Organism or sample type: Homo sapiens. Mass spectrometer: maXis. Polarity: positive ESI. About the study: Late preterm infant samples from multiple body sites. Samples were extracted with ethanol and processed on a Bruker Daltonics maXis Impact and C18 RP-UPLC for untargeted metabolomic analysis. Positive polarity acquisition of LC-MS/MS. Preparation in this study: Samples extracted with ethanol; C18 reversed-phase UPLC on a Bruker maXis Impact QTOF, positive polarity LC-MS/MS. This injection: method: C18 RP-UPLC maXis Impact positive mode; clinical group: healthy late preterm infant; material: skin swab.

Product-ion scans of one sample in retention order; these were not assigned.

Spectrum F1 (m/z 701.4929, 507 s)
309.2840 2
310.2940 1
337.1182 2
365.1464 2
659.2946 2
699.4116 1
699.4933 2
701.4930 100

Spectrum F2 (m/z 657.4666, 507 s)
337.1137 3
338.1143 3
655.4496 1
657.4669 100

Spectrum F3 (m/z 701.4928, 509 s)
175.1312 4
365.1411 5
701.4952 100

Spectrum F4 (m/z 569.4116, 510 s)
337.1216 2
368.3590 4
567.3114 2
567.3625 4
567.8668 2
569.4125 100

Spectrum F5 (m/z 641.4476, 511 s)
325.2055 20
337.1086 17
639.8918 3
641.4450 100

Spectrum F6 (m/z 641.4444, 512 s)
325.2056 6
337.1110 6
639.3902 2
641.4450 100

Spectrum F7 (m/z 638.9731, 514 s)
117.0912 24
297.2852 21
309.2850 36
310.2874 33
325.2040 100
326.2074 26
337.1151 55
389.2659 32
505.3312 26
635.4413 20

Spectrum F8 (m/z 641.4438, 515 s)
157.1021 1
175.1358 1
325.2022 6
326.2094 2
337.1135 3
638.4225 1
639.3927 1
639.4359 1
641.4458 100

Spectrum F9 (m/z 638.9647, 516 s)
117.0916 27
309.2813 28
325.1983 100
337.1098 99
389.2501 22
621.4272 32
636.4427 23

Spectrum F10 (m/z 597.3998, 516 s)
337.0997 5
574.4023 5
574.9026 8
595.3705 9
597.4005 100

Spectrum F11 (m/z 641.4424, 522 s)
325.2042 15
337.1048 11
639.4341 4
641.4428 100

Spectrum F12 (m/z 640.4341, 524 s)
325.2021 19
337.1128 19
637.3707 7
640.4338 100

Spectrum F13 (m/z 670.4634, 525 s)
117.0931 2
337.1161 2
365.1382 3
667.4181 5
668.4307 2
670.4642 100

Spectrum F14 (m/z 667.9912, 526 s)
186.1281 87
325.2020 65
331.2202 80
337.1116 100
365.1364 84
665.4191 63

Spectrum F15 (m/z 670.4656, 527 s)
117.0931 1
313.2056 1
325.2062 1
331.2127 1
365.1420 1
389.2548 1
447.2955 1
505.3336 1
563.3861 1
621.4268 1
667.4166 3
670.4666 100

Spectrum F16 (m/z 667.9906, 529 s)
117.0923 100
337.1105 94
365.1251 48
447.3034 61
506.3449 47
563.3818 76
621.4147 57

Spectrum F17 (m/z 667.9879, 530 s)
115.0758 56
175.1359 59
337.1147 48
365.1407 67
389.2541 69
407.2094 45
447.3024 100
505.3453 97
563.3930 43

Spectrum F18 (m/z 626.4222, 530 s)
541.0153 8
559.0200 4
622.0399 4
623.0405 100
624.0426 24
626.4191 24

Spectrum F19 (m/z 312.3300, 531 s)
88.0772 10
105.0354 19
149.0626 51
150.0616 4
312.3310 100

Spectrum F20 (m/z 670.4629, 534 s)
169.0110 2
325.2076 2
337.1116 5
407.2078 3
667.4172 8
668.4378 3
670.4642 100

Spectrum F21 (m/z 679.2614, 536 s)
337.1102 47
338.1130 11
365.1408 100
366.1441 24

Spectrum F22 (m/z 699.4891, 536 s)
117.0939 2
175.1291 2
233.1756 1
337.1134 3
505.3410 2
699.4865 100

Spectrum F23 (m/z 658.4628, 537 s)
115.0771 15
282.2864 5
632.4335 6
655.4387 100
655.9435 55
656.4449 23
656.9410 6

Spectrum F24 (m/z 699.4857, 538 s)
117.0920 2
175.1360 1
186.1290 1
337.1109 1
447.2959 1
563.3760 1
679.4670 1
696.4808 1
699.4848 100

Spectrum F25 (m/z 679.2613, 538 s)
117.0917 5
337.1086 49
338.1155 7
365.1410 100
366.1430 23

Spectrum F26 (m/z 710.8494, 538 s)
87.0461 9
99.0811 6
108.0869 11
117.0941 9
137.1075 7
175.1342 20
186.1266 9
233.1764 8
337.1066 20
365.1425 100
366.1411 23
389.2576 13
505.3407 6
563.3937 6
621.4267 7
679.4538 6
707.4849 7
708.4744 8

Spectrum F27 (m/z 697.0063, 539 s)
117.0899 53
233.1753 33
331.2184 33
337.1077 100
389.2576 74
447.3019 62
505.3429 55
621.4310 47
679.4711 35
693.4615 46
695.4690 51

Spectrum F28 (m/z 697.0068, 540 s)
117.0932 55
157.1070 36
186.1348 26
255.1599 30
331.2031 38
337.1081 100
389.2577 55
390.2566 28
447.2940 45
448.3025 33
505.3394 34
563.3879 29
621.4246 30

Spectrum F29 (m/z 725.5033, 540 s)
380.2472 8
409.2670 7
438.8069 5
525.3610 6
725.5040 100

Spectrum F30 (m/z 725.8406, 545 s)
117.0945 5
467.3118 9
563.3801 5
621.4177 5
723.4023 11
723.6107 56
725.8416 100

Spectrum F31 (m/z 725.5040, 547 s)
175.1328 9
186.1275 9
187.0986 6
313.2035 9
467.3064 6
640.9169 6
723.3921 18
723.5085 7
723.6080 37
725.5057 100

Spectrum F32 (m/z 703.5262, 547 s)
117.0922 7
175.1371 9
355.3073 10
365.1420 48
366.1414 7
384.3318 100
385.3357 30
401.3593 55
402.3602 15
665.6081 26
666.6055 18
667.6104 6
699.4846 9
699.9871 53
700.4875 54
700.9896 22
701.5198 10
703.5314 8

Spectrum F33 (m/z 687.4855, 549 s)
115.0763 7
337.1100 5
661.4618 4
684.4618 100
684.9628 74
685.4661 34
685.9692 10

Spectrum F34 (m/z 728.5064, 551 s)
117.0919 1
175.1332 1
365.1364 1
389.2578 1
447.2944 2
505.3469 1
563.3867 1
621.4223 1
679.4665 1
724.9643 1
725.3944 1
725.5076 11
725.8403 13
726.1042 1
726.1698 8
726.5090 4
726.8422 1
728.5059 100

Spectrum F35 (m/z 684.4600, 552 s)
295.0145 5
337.1093 6
338.1127 8
339.1130 5
364.3604 6
365.1382 4
366.1446 7
367.1440 7
381.3896 21
382.3835 8
645.6364 17
646.6447 11
661.4583 8
661.9572 7
684.4613 100

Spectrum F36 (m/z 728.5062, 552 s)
115.0774 1
117.0915 1
157.1076 1
175.1356 1
233.1767 1
337.1093 1
447.2960 1
505.3391 2
563.3837 1
621.4266 1
679.4872 1
725.4246 1
725.5072 10
725.8366 13
726.1739 10
726.5072 5
726.8396 2
728.5058 100

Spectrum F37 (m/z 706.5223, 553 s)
59.0524 10
87.0461 31
99.0813 13
108.0882 50
115.0765 28
117.0925 60
118.0949 12
137.1096 19
157.1227 24
166.1283 11
175.1349 45
233.1742 16
291.2185 8
309.2379 8
365.1427 100
366.1500 18
367.2775 8
703.5364 7

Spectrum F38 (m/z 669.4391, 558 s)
365.1384 4
646.4323 9
646.9308 6
667.4095 22
669.4351 100

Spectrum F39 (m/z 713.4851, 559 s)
99.0826 5
108.0872 8
115.0772 10
117.0914 12
157.1227 4
175.1329 7
233.1764 7
337.1081 7
389.2578 5
445.2849 4
447.3015 8
505.3452 4
563.3829 11
621.4258 5
690.4767 6
710.4310 5
711.4389 8
713.4829 100

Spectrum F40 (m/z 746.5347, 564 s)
115.0760 38
117.0921 72
175.1345 54
186.1266 27
233.1743 26
313.2013 25
331.2143 23
371.2433 24
389.2542 100
447.2997 87
448.2985 20
505.3394 75
563.3810 74
621.4285 52
679.4707 45
737.5109 42
738.5178 22
744.8531 27

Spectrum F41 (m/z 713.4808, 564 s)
99.0827 6
108.0874 26
115.0754 13
117.0917 16
137.1093 9
175.1377 12
233.1777 8
313.2022 8
337.1093 12
389.2533 9
409.2785 8
447.3059 14
467.3104 7
505.3428 8
563.3812 9
621.4147 6
711.4346 12
713.4819 100

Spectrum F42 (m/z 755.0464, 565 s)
115.0770 47
117.0927 84
157.1042 40
157.1283 25
175.1350 44
186.1274 53
215.1500 28
337.1098 54
387.2457 24
389.2569 58
447.2950 100
505.3439 81
563.3798 40
621.4326 33
622.4327 27
679.4732 57
680.4614 32
737.5035 40

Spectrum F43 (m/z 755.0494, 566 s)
115.0793 30
157.1063 30
175.1334 54
233.1822 27
313.2028 34
331.2119 43
389.2553 53
447.2959 100
505.3308 32
563.3841 65
621.4294 50
679.4716 42
737.5101 30
738.5114 23

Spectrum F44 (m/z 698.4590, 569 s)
337.1100 8
338.1200 6
384.3388 8
665.6028 6
675.4628 12
675.9496 6
698.4553 100

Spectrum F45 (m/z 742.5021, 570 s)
115.0767 12
117.0935 5
175.1354 10
233.1770 3
311.1891 3
313.2034 3
331.2148 4
387.2420 4
389.2498 6
445.2790 4
447.2993 9
448.3021 3
503.3188 5
505.3343 5
563.3796 3
621.4291 7
679.4582 3
742.5026 100

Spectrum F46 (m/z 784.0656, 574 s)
115.0786 47
117.0921 63
157.1098 44
175.1358 66
215.1486 31
233.1760 29
302.2108 34
337.1069 35
389.2580 47
447.2959 62
505.3387 100
563.3886 49
621.4335 35
679.4575 35
680.4742 30
725.8453 38
726.1754 60
737.5137 45

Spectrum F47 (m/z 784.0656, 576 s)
115.0763 37
117.0955 34
175.1329 67
186.1244 54
233.1760 60
313.2034 46
337.1047 54
365.1414 30
389.2564 99
447.3006 100
505.3372 87
563.3867 85
621.4278 65
679.4617 85
725.5031 47
725.8386 57
726.1728 48
737.5100 32

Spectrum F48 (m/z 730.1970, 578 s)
99.0821 9
108.0879 14
115.0812 10
117.0930 16
137.1098 7
157.1204 9
175.1339 11
186.1229 6
195.1501 6
233.1777 13
447.2920 5
621.4237 8
679.4609 5
726.1722 7
726.5023 10
727.4793 94
727.9784 100
728.4803 38

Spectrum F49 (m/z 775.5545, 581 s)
115.0758 21
117.0930 40
157.1046 21
175.1356 27
186.1261 19
313.1999 19
387.2407 22
389.2549 40
447.2993 49
505.3373 31
563.3860 31
621.4277 25
679.4632 22
737.5138 21
771.5190 31
772.0252 100
772.5291 65
773.0308 27

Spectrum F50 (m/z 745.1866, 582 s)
117.0916 6
233.1753 4
380.2489 4
389.2696 3
447.2932 5
496.3293 4
525.8583 4
664.0482 4
743.0034 6
745.1837 100

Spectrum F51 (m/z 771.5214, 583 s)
115.0752 9
117.0916 4
157.1256 6
175.1345 4
233.1767 3
337.1100 4
387.2375 5
389.2595 9
447.2954 5
505.3349 8
561.3672 3
563.3837 7
564.3790 3
619.4101 5
621.4235 6
679.4667 7
737.4932 3
771.5244 100

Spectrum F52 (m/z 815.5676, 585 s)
99.0824 1
157.1074 1
157.1264 1
175.1345 1
186.1181 1
233.1785 1
337.1023 2
338.1127 1
389.2526 2
447.2986 1
505.3318 1
525.3517 1
563.3837 2
621.4172 2
680.4606 1
737.4995 2
793.5389 1
815.5679 100

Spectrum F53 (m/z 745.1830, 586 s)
87.0453 5
117.0930 4
313.2042 4
438.2836 7
467.3127 4
505.3449 4
621.4282 5
719.5112 4
745.1847 100

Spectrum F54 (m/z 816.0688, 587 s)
115.0822 1
117.0902 2
175.1374 1
215.1488 1
337.1045 1
389.2560 1
447.2923 2
505.3413 2
506.3398 1
563.3819 1
621.4302 2
622.4300 1
679.4681 1
738.5203 1
814.0479 1
814.5607 12
816.0687 100

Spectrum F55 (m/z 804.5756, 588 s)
115.0770 43
117.0917 93
157.1055 42
157.1231 33
175.1338 57
186.1261 57
313.1985 33
331.2134 40
389.2543 93
447.2955 100
505.3405 81
563.3797 78
621.4231 75
679.4664 76
737.5080 50
745.1836 47
745.5165 34
795.5505 33

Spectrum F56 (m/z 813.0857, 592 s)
117.0912 47
157.1254 44
186.1312 44
247.8411 40
337.1079 100
338.1049 52
389.2574 59
505.3380 68
563.3823 68
621.4315 49
622.4252 60
679.4611 58
680.4833 44
737.5074 71

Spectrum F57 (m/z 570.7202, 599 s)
203.0913 5
207.0127 4
232.1159 3
570.7213 100

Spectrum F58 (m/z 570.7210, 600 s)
155.0794 3
174.0732 4
175.0714 2
203.0951 4
204.0978 3
233.1156 3
261.1342 3
290.1557 4
307.1119 3
365.1451 4
570.7224 100

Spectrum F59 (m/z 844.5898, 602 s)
117.0942 2
157.1077 2
175.1371 2
186.1247 2
337.1107 3
389.2550 2
447.3015 3
505.3429 2
621.4287 2
679.4675 2
795.5349 1
844.5871 100

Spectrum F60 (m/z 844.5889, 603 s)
81.0313 1
115.0777 2
337.1055 2
447.2932 2
563.3802 2
621.4155 2
844.5863 100

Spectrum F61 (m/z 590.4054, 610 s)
174.0739 5
175.0739 4
204.0941 3
261.1294 3
365.1474 2
389.2505 3
587.5477 3
590.4001 100

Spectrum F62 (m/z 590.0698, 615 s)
99.0832 2
174.0733 3
203.0948 4
204.0937 2
232.1122 4
481.2295 2
505.3349 2
563.3727 2
590.0680 100

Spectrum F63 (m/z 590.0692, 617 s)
115.0783 2
117.0942 2
154.0574 3
155.0805 2
174.0732 4
204.0916 4
233.1196 2
261.1346 3
262.1305 4
365.1445 3
505.3410 4
587.5549 2
590.0696 100

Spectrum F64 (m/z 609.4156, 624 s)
117.0928 2
174.0738 3
175.0682 2
175.1323 2
203.0963 2
232.1133 4
233.1128 2
249.0686 1
261.1370 2
307.1155 2
389.2532 2
409.2733 1
438.2906 2
447.2952 3
563.3536 1
609.4147 100

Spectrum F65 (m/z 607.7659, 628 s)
117.0922 64
174.0727 100
175.1326 28
184.0806 30
203.0969 78
232.1127 52
233.1117 32
249.0652 33
290.1616 35
307.1101 26
438.2871 29
447.2928 46
496.3353 33
505.3380 42
539.2780 36
563.3854 43

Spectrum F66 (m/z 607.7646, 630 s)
117.0893 32
175.0690 66
203.0908 73
204.0895 30
232.1164 100
233.1685 37
481.2330 29
496.8353 41
563.3810 38

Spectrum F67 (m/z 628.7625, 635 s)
155.0802 2
174.0753 3
203.0950 3
204.0941 2
232.1165 3
233.1164 3
286.8853 3
313.2021 2
331.2091 2
389.2523 2
438.2919 3
447.2887 2
505.3376 2
563.3855 2
621.4202 2
622.4249 2
628.7643 100

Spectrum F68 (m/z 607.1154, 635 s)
87.0469 29
99.0822 46
108.0857 25
115.0748 45
117.0921 100
157.1219 28
174.0745 22
175.1333 35
203.0967 36
233.1780 25

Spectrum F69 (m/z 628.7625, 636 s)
155.0768 2
174.0772 1
175.1327 1
203.0924 2
232.1157 2
233.1767 2
286.8841 2
313.2024 1
351.2285 2
371.2449 2
389.2518 2
409.2769 3
438.2792 1
447.2984 3
525.3453 2
563.3797 2
621.4270 2
628.7633 100

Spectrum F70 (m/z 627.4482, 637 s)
117.0922 6
157.1051 5
174.0697 6
175.0709 6
203.0939 10
232.1180 9
389.2552 9
438.2948 9
438.7980 6
447.2950 9
467.3121 6
505.3311 6
560.0291 6
563.3745 6
621.4159 6
624.0371 100
624.3858 9
625.0384 19

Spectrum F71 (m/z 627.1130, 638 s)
117.0886 5
174.0731 8
175.0695 4
175.1330 5
232.1150 7
313.1977 4
389.2535 8
409.7646 4
467.3199 7
479.9930 5
542.0130 8
560.0177 5
563.3773 6
621.4196 10
623.0396 7
624.0369 100
624.3861 5
625.0384 8

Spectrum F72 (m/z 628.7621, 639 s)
117.0935 2
155.0785 1
174.0724 2
203.0917 2
232.1154 2
286.8854 1
371.2451 1
380.2465 3
389.2531 3
409.2664 1
438.2930 1
447.2928 2
505.3381 2
554.3764 1
563.3828 2
564.3890 1
621.4240 2
628.7631 100

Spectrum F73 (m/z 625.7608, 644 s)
393.9735 4
455.9917 5
477.9928 6
540.0106 15
541.0114 7
558.0233 5
622.0330 84
623.0355 100
624.0374 17

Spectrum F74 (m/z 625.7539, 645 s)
393.9726 4
475.9994 4
477.9927 6
540.0084 14
541.0100 8
558.0188 5
622.0329 93
623.0351 100
624.0367 18
